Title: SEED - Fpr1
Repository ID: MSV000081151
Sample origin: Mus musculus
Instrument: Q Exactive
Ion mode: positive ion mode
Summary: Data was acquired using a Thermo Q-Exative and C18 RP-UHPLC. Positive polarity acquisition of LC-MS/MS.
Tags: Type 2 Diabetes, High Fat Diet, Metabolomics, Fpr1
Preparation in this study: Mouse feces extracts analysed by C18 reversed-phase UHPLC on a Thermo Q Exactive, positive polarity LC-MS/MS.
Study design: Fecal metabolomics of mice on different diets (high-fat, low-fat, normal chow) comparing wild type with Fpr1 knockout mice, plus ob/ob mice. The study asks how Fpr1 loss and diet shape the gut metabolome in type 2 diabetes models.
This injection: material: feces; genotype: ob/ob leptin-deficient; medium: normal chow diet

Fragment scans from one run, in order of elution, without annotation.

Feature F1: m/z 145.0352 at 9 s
#Product m/z;Relative
122.019;616
121.966;137
120.981;88
102.970;209
97.008;44
84.960;999

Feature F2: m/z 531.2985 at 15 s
#Product m/z;Relative
463.206;47
258.898;120
243.169;53
242.926;109
236.040;56
233.965;100
220.067;116
216.014;207
209.008;116
207.050;176
201.934;99
200.041;510
193.035;487
191.077;401
190.912;41
185.959;45
181.962;219
180.003;52
177.061;467
165.988;445
164.029;52
151.951;98
150.014;460
135.977;145
134.019;125
122.925;457
120.003;115
116.891;54
114.893;404
112.896;999
106.950;45
98.919;61
96.922;296
80.948;51

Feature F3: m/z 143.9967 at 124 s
#Product m/z;Relative
122.019;239
121.966;59
120.981;82
120.024;86
102.970;200
88.023;162
84.960;999
79.018;312
70.013;46
56.965;52

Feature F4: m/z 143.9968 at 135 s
#Product m/z;Relative
122.019;289
121.966;89
120.981;92
120.024;94
102.970;214
97.008;41
88.023;203
84.960;999
79.018;446
70.013;74
56.965;65

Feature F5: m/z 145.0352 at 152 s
#Product m/z;Relative
122.019;999
121.966;257
120.981;53
102.970;139
97.008;73
84.960;615
81.014;45
62.929;42

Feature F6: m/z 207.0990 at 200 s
#Product m/z;Relative
207.099;845
162.007;41
143.997;352
125.986;184
120.981;51
102.970;203
84.960;999

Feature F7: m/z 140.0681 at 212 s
#Product m/z;Relative
140.068;999
116.965;80
114.089;55
97.991;36
74.097;581
56.965;517

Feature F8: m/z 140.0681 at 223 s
#Product m/z;Relative
140.068;999
116.966;70
116.002;25
114.089;53
97.991;37
74.097;586
56.965;515

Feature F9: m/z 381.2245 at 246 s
#Product m/z;Relative
381.223;999
333.058;10
236.141;9
89.040;9
84.080;16
77.104;9
74.071;9
67.033;9
65.009;8

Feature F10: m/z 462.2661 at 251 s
#Product m/z;Relative
450.539;64
338.255;82
337.253;828
319.242;136
297.255;67
293.224;84
227.143;274
225.164;84
213.164;116
211.148;77
209.133;315
208.063;130
199.148;127
189.164;71
185.133;116
173.133;97
159.117;247
157.101;75
145.101;109
143.086;76
133.101;86
133.086;74
126.022;999
121.101;75
119.086;100
114.067;65
113.124;64
110.071;64
109.101;76
107.086;69
105.070;90
95.085;78
91.054;79
89.060;127
81.070;112
73.029;63

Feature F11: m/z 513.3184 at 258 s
#Product m/z;Relative
513.318;999
359.397;69
254.875;71
220.126;73
140.068;125
133.086;93
124.043;93
107.085;87
89.060;136
87.044;91
86.096;71
77.056;64
72.081;64
70.065;74
63.081;60
60.074;52

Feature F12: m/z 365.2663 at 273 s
#Product m/z;Relative
365.267;999
240.269;471
167.143;55
93.070;35
72.081;75
